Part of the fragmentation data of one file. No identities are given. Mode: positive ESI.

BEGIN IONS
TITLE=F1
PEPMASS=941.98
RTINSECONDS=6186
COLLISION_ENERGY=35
923.88 999
927.91 412
922.41 283
878.18 191
926.82 155
832.03 149
704.28 126
826.75 125
926.14 117
924.73 112
END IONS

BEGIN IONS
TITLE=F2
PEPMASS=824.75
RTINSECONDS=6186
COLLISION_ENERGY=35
811.90 999
597.19 803
739.88 739
694.84 656
765.19 649
807.52 612
809.79 550
806.51 481
710.59 449
781.16 392
END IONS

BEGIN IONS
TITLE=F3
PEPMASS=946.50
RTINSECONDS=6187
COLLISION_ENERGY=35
928.60 999
931.11 44
933.15 39
END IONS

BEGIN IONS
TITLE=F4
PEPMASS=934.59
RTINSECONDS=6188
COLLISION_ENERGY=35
916.73 999
872.11 325
917.45 255
855.41 177
756.91 175
921.19 167
920.36 160
923.25 145
918.39 145
854.13 140
END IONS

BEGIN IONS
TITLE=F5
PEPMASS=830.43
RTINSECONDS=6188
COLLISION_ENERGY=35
814.76 999
812.09 687
818.49 434
813.01 407
820.67 385
821.43 369
755.66 312
692.24 310
765.66 303
747.74 298
END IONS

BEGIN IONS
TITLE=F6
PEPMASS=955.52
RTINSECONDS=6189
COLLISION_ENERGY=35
937.57 999
941.79 139
935.40 51
938.60 47
939.38 46
940.40 41
942.93 29
869.72 21
END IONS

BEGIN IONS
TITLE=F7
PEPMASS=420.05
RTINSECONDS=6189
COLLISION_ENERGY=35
402.26 999
333.57 508
281.10 493
393.62 456
376.90 434
401.26 422
411.71 404
344.06 375
375.92 367
406.08 366
END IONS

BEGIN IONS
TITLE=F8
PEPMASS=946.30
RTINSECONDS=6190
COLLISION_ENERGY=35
928.53 999
930.46 69
927.86 41
932.25 40
929.86 37
931.32 32
933.20 26
933.97 26
END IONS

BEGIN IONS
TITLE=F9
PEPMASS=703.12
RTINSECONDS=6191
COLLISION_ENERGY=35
686.87 999
636.31 658
640.17 611
656.20 558
506.72 536
617.93 514
548.11 487
660.70 444
632.47 410
693.77 390
END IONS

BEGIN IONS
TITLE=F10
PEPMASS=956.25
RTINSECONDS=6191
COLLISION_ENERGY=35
938.34 999
939.65 29
940.37 25
END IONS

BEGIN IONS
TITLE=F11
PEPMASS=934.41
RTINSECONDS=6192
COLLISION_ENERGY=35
916.62 999
915.60 625
921.55 467
917.45 451
919.95 344
813.09 253
923.34 252
589.70 222
825.86 212
642.06 177
END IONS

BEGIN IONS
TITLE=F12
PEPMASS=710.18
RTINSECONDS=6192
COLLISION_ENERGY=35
694.47 999
696.49 790
692.18 434
693.67 356
697.54 265
690.25 137
627.54 131
649.33 117
641.09 116
698.36 98
END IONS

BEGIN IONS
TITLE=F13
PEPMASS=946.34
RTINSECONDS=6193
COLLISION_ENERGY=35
928.58 999
929.88 76
931.78 41
931.04 41
932.79 30
END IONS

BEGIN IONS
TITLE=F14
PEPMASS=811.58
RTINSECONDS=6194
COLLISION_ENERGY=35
796.43 999
793.96 290
795.71 94
793.16 36
791.26 23
798.23 20
END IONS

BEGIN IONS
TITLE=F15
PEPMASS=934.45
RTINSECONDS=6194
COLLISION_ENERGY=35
916.75 999
915.73 622
921.64 303
917.49 291
859.31 265
818.54 161
869.93 161
889.88 159
919.63 154
872.12 150
END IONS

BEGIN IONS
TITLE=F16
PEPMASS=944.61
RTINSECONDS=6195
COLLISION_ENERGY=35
926.77 999
926.16 234
927.75 101
929.60 90
930.48 55
928.92 46
861.56 41
870.79 34
934.32 30
931.93 30
END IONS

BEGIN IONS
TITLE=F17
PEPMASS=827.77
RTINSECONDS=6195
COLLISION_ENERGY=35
812.30 999
809.19 371
810.11 175
814.37 130
815.54 129
818.23 126
813.33 108
810.91 106
752.84 76
734.83 75
END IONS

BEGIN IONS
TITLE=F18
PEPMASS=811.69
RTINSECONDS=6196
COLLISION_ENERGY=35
796.29 999
793.94 242
795.50 38
797.97 36
793.10 25
END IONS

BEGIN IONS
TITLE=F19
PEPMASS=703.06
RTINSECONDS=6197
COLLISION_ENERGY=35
687.70 999
693.37 840
685.37 755
613.14 656
686.59 536
589.87 433
619.42 423
618.60 364
692.44 364
645.09 350
END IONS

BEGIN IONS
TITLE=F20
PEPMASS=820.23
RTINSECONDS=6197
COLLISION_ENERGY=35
804.67 999
809.11 969
805.75 531
665.17 369
659.55 317
807.12 304
747.84 243
656.15 243
703.32 238
653.04 219
END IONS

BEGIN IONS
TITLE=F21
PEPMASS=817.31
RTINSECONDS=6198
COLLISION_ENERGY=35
801.80 999
803.56 874
800.98 828
799.82 707
798.76 592
702.42 399
665.01 348
741.51 313
774.77 288
705.79 255
END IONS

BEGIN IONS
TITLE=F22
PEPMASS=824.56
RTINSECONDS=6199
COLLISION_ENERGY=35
811.50 999
808.76 894
806.03 646
809.50 473
779.41 395
661.32 313
698.76 296
813.50 287
711.15 263
762.34 257
END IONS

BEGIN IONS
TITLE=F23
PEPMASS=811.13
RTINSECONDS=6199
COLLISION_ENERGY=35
796.26 999
795.56 848
793.38 271
798.10 192
792.63 173
739.14 80
741.74 71
520.90 63
749.72 59
797.08 54
END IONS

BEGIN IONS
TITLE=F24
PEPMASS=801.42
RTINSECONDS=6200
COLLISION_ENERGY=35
786.09 999
783.58 397
787.27 142
784.47 44
789.56 32
790.72 27
560.90 25
788.36 20
END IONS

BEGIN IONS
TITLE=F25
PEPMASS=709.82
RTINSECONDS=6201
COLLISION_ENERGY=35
694.29 999
691.04 505
692.31 364
696.93 238
690.32 211
689.01 197
696.20 178
647.04 106
519.36 80
668.15 77
END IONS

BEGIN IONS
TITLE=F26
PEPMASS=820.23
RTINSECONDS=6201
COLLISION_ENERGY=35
804.70 999
803.92 702
809.19 581
808.14 398
805.76 321
807.35 321
801.80 319
659.20 307
659.99 255
806.54 250
END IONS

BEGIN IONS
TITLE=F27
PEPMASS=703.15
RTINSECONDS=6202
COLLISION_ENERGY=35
687.30 999
685.39 814
689.87 718
694.56 579
693.65 527
684.62 459
575.52 421
380.93 364
632.00 303
689.22 302
END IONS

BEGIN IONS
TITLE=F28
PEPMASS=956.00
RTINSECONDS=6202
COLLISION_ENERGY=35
938.14 999
940.16 58
813.04 53
871.65 52
943.20 47
862.37 46
936.01 42
887.60 41
940.94 39
872.83 35
END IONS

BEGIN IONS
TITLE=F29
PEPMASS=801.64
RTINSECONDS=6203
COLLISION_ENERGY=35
786.31 999
783.79 291
788.07 33
784.74 32
END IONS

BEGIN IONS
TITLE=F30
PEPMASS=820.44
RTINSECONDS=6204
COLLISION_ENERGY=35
804.90 999
804.22 259
802.40 247
806.00 88
809.39 87
808.10 39
695.19 36
800.21 30
807.12 28
659.54 28
END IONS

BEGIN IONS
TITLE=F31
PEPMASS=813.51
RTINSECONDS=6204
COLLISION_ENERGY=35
797.78 999
798.51 577
795.07 572
803.96 328
804.72 230
747.65 207
692.74 198
601.85 192
802.53 160
799.41 154
END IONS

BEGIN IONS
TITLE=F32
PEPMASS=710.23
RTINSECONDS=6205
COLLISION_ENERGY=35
696.43 999
694.16 964
692.36 819
697.07 736
694.90 736
691.08 351
649.85 188
643.10 178
534.83 128
697.84 114
END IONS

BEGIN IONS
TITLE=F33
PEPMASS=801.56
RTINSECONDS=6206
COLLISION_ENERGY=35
786.31 999
783.78 358
785.71 205
788.40 41
790.37 25
781.07 25
787.71 24
789.47 22
END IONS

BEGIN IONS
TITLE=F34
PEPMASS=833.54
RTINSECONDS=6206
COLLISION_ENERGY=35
818.42 999
815.34 724
817.72 712
758.52 279
813.68 259
819.16 219
759.65 219
816.52 195
740.43 192
581.40 178
END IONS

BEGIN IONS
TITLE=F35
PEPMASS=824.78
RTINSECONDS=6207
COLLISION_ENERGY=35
809.19 999
806.54 483
807.62 109
811.03 81
813.16 78
805.57 76
812.28 75
814.67 64
804.97 56
761.71 48
END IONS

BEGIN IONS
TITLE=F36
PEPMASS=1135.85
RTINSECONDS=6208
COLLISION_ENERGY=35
812.86 999
1119.08 987
1120.41 840
980.08 609
955.92 582
1117.11 578
978.79 554
870.70 499
977.61 476
1122.69 470
END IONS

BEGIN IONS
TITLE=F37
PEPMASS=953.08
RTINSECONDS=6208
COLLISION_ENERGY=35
935.01 999
936.58 328
829.20 312
937.37 302
918.86 249
866.78 224
732.44 216
883.06 210
877.13 210
935.92 190
END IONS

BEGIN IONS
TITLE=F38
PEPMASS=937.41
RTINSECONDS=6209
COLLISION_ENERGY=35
919.84 999
END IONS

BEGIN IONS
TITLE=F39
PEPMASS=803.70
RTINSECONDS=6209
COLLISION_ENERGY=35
788.78 999
786.29 564
790.20 59
783.94 52
787.49 40
END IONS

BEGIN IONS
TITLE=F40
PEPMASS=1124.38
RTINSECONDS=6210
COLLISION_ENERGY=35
1060.74 999
972.72 852
978.52 830
1109.03 818
1043.68 671
1110.98 641
991.65 569
1057.29 532
1053.86 528
979.94 509
END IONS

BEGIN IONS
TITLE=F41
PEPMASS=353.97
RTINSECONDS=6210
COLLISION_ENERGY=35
335.29 999
283.42 563
282.01 502
310.20 413
336.21 344
295.66 329
354.08 309
325.52 247
326.98 238
331.04 235
END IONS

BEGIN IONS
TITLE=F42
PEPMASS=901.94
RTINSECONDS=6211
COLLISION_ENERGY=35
830.27 999
822.48 975
824.10 834
883.63 792
882.21 682
638.08 624
859.99 500
828.83 495
834.67 428
561.48 416
END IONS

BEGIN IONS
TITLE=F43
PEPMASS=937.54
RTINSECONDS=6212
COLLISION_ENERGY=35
920.06 999
921.05 63
END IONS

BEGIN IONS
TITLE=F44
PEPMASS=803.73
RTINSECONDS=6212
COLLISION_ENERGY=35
788.78 999
786.30 551
783.93 58
787.28 48
791.57 36
790.32 34
561.07 33
END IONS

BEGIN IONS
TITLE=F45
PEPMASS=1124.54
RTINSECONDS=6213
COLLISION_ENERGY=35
812.82 999
1105.99 696
1111.14 589
1107.97 588
1038.37 576
813.92 523
1015.79 515
978.77 485
865.48 474
1109.84 474
END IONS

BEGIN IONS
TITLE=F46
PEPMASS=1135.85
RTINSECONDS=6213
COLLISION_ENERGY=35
978.33 999
1120.38 917
813.16 786
1123.04 717
1119.25 715
1018.14 692
1025.85 623
1024.50 606
1046.95 506
841.40 503
END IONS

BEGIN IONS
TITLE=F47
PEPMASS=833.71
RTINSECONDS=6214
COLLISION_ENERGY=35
815.66 999
817.84 636
818.66 527
820.59 347
816.69 200
821.52 182
759.89 178
761.85 123
603.41 114
750.31 111
END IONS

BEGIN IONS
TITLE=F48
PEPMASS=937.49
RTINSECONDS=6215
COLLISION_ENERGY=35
920.02 999
END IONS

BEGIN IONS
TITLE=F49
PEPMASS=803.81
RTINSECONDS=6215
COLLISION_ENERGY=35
788.83 999
786.41 548
790.71 45
791.60 23
END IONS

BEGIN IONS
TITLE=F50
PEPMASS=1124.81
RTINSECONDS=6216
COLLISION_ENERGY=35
812.85 999
942.99 694
1043.49 444
878.53 378
927.20 350
1011.71 291
932.43 285
1054.27 282
973.39 268
779.37 261
END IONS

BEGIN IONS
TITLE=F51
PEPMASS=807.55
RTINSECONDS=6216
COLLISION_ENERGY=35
792.30 999
790.07 263
791.15 109
789.28 73
793.49 41
787.29 37
794.30 37
795.33 30
END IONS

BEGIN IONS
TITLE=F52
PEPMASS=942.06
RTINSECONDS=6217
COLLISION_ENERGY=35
924.31 999
925.09 125
925.93 46
897.59 35
826.80 28
922.28 25
926.92 24
827.98 20
END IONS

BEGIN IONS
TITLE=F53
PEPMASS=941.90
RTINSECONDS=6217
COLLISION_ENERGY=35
924.25 999
827.07 92
928.50 58
922.79 46
854.26 38
652.52 30
898.70 26
926.15 24
879.06 23
871.82 22
END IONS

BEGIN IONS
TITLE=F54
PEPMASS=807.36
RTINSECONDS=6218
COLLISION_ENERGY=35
792.05 999
789.68 221
791.03 88
794.10 34
795.24 33
793.34 25
END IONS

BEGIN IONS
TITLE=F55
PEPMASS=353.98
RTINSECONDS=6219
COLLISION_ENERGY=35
344.84 999
335.34 912
282.88 714
336.25 674
309.42 567
313.08 379
280.08 374
342.18 372
311.99 361
329.99 351
END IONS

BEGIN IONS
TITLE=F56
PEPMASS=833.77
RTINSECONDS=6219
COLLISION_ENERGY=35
816.51 999
818.49 694
821.53 631
817.79 629
814.69 375
815.57 366
763.24 232
822.13 189
749.53 170
355.02 164
END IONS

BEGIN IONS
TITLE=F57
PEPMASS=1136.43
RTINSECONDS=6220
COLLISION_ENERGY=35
813.13 999
927.62 743
1070.38 474
978.63 459
1073.36 450
1074.00 446
1055.58 398
1046.02 371
1011.08 367
986.01 363
END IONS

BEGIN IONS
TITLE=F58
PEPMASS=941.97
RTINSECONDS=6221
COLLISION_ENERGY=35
924.41 999
923.36 77
827.11 57
810.66 57
930.49 48
929.49 40
876.97 35
928.26 31
926.66 30
898.29 26
END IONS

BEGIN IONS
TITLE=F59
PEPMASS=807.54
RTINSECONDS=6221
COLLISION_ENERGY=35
792.42 999
789.96 415
791.44 45
795.38 36
794.61 24
END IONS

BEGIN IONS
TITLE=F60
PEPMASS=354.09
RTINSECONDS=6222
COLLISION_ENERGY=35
335.88 999
313.17 815
337.00 744
354.05 568
283.01 496
343.32 438
344.55 432
325.77 400
309.90 313
326.80 300
END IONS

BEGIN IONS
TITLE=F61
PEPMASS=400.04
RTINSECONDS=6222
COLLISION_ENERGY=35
381.31 999
382.11 806
399.69 523
341.33 473
325.05 455
355.19 365
335.18 345
357.33 331
385.14 327
395.07 319
END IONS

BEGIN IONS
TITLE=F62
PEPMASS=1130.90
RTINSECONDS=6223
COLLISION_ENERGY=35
917.97 999
1055.88 902
1051.60 777
917.14 659
1114.53 639
1067.69 601
1110.86 594
664.56 519
860.43 494
1117.80 469
END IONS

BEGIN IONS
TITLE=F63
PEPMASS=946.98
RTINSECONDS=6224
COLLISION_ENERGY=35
929.33 999
928.63 90
930.92 27
END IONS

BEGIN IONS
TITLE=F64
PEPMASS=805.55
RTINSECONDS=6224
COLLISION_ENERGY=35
790.07 999
788.06 323
787.37 254
791.10 172
720.82 91
561.42 72
729.59 57
791.81 48
715.32 37
760.54 32
END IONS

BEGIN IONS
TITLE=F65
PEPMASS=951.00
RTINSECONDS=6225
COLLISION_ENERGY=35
933.26 999
932.59 301
885.10 245
937.65 228
775.51 124
732.06 121
874.71 119
878.94 113
735.26 112
554.45 101
END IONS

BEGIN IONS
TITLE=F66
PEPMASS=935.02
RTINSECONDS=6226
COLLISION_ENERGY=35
917.23 999
918.84 410
817.19 331
868.04 302
917.92 295
922.75 282
870.11 237
628.77 231
859.44 193
644.92 189
END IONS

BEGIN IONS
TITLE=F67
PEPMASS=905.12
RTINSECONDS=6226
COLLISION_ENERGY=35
887.10 999
889.25 831
793.42 679
860.91 393
892.00 388
839.68 384
773.15 291
711.45 255
840.77 239
845.48 223
END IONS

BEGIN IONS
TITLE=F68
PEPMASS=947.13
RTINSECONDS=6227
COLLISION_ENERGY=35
929.41 999
930.13 48
930.81 22
END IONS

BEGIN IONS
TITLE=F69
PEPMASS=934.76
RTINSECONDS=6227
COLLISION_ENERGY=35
916.70 999
918.44 558
861.72 491
815.01 471
870.26 337
917.73 328
794.48 325
872.89 302
920.51 301
859.43 284
END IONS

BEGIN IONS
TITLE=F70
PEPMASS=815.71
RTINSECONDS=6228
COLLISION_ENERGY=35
800.21 999
797.79 234
801.56 38
795.73 32
802.28 21
803.23 20
END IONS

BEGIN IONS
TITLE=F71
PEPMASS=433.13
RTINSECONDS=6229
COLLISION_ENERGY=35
415.27 999
414.64 846
416.20 732
320.97 318
322.89 275
424.03 238
372.96 235
285.14 174
362.80 139
409.94 137
END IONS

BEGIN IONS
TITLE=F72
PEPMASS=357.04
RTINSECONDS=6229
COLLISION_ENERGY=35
287.00 999
338.49 890
356.83 796
296.17 507
286.18 431
284.83 393
282.17 349
352.27 348
328.76 337
292.42 322
END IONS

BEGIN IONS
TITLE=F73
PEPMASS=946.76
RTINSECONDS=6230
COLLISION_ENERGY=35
928.88 999
933.29 104
929.53 51
930.16 35
934.71 21
END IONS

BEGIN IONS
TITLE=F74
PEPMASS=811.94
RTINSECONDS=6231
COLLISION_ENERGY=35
796.71 999
794.38 431
796.08 96
798.08 57
799.14 33
END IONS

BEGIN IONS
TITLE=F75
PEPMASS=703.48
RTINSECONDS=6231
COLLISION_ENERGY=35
690.97 999
685.44 924
686.62 546
688.53 543
692.38 491
644.05 467
631.13 359
690.02 307
694.72 293
513.68 290
END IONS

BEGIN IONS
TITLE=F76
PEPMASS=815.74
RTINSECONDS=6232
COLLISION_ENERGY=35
800.28 999
797.90 201
801.63 71
799.45 37
795.42 30
802.93 30
END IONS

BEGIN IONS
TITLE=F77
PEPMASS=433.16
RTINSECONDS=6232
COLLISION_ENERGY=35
415.20 999
416.23 760
414.45 106
285.10 95
389.27 91
362.05 86
320.82 80
388.05 74
421.66 71
409.67 69
END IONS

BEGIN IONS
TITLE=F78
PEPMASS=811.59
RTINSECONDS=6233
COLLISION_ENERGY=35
796.23 999
793.81 253
795.60 122
797.79 27
798.73 20
END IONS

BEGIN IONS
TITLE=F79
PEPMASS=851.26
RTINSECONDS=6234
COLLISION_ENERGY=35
833.36 999
835.71 143
834.56 81
839.32 70
830.66 67
787.64 64
761.56 54
780.31 53
806.66 51
730.81 51
END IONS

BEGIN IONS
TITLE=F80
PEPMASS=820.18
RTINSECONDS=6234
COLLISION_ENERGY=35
804.58 999
802.28 183
805.87 36
806.70 34
END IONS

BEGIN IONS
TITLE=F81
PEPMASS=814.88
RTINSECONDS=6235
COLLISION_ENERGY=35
799.16 999
799.85 706
796.39 158
797.37 141
801.24 104
802.58 61
561.27 36
804.84 24
771.23 22
805.91 21
END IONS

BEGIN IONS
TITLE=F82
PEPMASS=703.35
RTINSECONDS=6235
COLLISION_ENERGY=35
691.90 999
685.57 589
644.74 560
688.05 554
646.38 470
659.99 394
639.21 359
648.34 346
690.55 323
588.07 304
END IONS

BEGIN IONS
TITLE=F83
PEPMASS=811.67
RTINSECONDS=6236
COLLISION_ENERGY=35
796.65 999
794.08 368
796.03 203
798.82 41
797.86 41
791.66 31
END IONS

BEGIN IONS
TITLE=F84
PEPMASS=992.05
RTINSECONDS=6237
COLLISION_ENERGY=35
974.67 999
878.38 616
812.90 518
973.94 451
911.20 435
927.43 301
984.21 290
560.97 184
879.64 181
665.50 180
END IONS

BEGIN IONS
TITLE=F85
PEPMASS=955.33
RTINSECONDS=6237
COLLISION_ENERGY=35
937.51 999
940.03 192
941.97 128
940.68 96
938.62 85
838.00 76
826.69 73
882.12 56
619.07 48
790.69 48
END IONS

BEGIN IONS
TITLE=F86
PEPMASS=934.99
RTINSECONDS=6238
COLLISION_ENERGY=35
917.57 999
916.83 911
920.25 671
875.77 267
919.56 267
922.02 256
860.02 193
918.25 179
855.85 166
748.17 165
END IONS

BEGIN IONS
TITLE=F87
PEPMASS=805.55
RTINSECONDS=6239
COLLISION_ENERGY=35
790.20 999
787.66 453
792.20 63
788.90 51
793.26 38
786.83 33
791.20 32
560.86 23
725.95 23
680.54 20
END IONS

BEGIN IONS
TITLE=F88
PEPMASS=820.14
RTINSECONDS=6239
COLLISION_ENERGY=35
804.67 999
802.33 167
804.02 106
801.71 61
806.18 34
807.30 23
END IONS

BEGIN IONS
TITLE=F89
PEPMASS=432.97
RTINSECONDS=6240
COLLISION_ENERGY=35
284.12 999
415.39 599
414.55 541
320.88 393
323.06 300
361.47 250
406.91 224
359.25 199
420.74 198
285.05 180
END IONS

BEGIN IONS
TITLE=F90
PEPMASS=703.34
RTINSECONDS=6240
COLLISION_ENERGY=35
694.14 999
684.71 610
502.45 516
658.06 513
574.56 500
686.66 470
582.15 402
685.43 361
642.66 360
584.28 306
END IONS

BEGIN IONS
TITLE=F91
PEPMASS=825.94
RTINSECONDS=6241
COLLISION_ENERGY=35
810.47 999
807.40 323
809.51 230
808.40 218
811.65 178
805.53 154
806.67 116
813.58 111
812.53 110
735.49 59
END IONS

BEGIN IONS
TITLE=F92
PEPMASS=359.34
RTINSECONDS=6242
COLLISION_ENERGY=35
303.08 999
174.90 261
275.18 155
231.12 108
341.06 103
298.91 102
358.96 97
128.83 50
315.19 45
349.81 45
END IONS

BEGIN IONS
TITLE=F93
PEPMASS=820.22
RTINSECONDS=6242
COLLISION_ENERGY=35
804.78 999
802.23 193
804.14 142
806.31 41
807.13 30
801.55 24
END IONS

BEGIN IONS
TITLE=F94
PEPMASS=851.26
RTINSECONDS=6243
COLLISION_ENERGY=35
833.35 999
835.96 207
830.73 105
834.18 82
836.95 59
839.04 47
834.83 42
785.23 42
728.83 36
779.46 36
END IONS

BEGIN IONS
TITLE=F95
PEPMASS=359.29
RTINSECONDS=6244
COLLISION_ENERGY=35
303.02 999
174.95 249
275.16 237
230.99 140
298.99 129
355.81 83
341.22 71
128.88 67
317.10 66
286.50 49
END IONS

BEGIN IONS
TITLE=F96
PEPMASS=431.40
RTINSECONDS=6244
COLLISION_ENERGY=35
413.27 999
320.85 902
360.54 793
318.97 461
343.11 290
375.17 289
348.44 230
431.29 229
414.39 222
363.48 133
END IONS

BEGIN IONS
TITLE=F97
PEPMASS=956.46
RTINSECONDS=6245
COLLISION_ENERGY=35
938.44 999
940.18 97
939.17 68
841.88 62
944.12 52
813.65 38
941.30 37
785.04 24
887.00 24
840.60 24
END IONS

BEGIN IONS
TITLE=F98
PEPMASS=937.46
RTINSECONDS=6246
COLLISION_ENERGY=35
919.95 999
920.89 72
END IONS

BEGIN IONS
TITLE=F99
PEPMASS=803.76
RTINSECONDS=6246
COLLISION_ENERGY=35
788.66 999
786.20 442
789.52 111
790.46 88
560.67 53
783.87 41
711.09 37
561.59 36
728.63 26
787.24 26
END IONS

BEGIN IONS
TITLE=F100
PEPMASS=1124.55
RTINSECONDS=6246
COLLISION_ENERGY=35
1048.57 999
979.00 978
1057.82 922
1106.96 749
956.61 726
664.54 604
1053.91 604
972.80 570
942.58 548
1045.93 506
END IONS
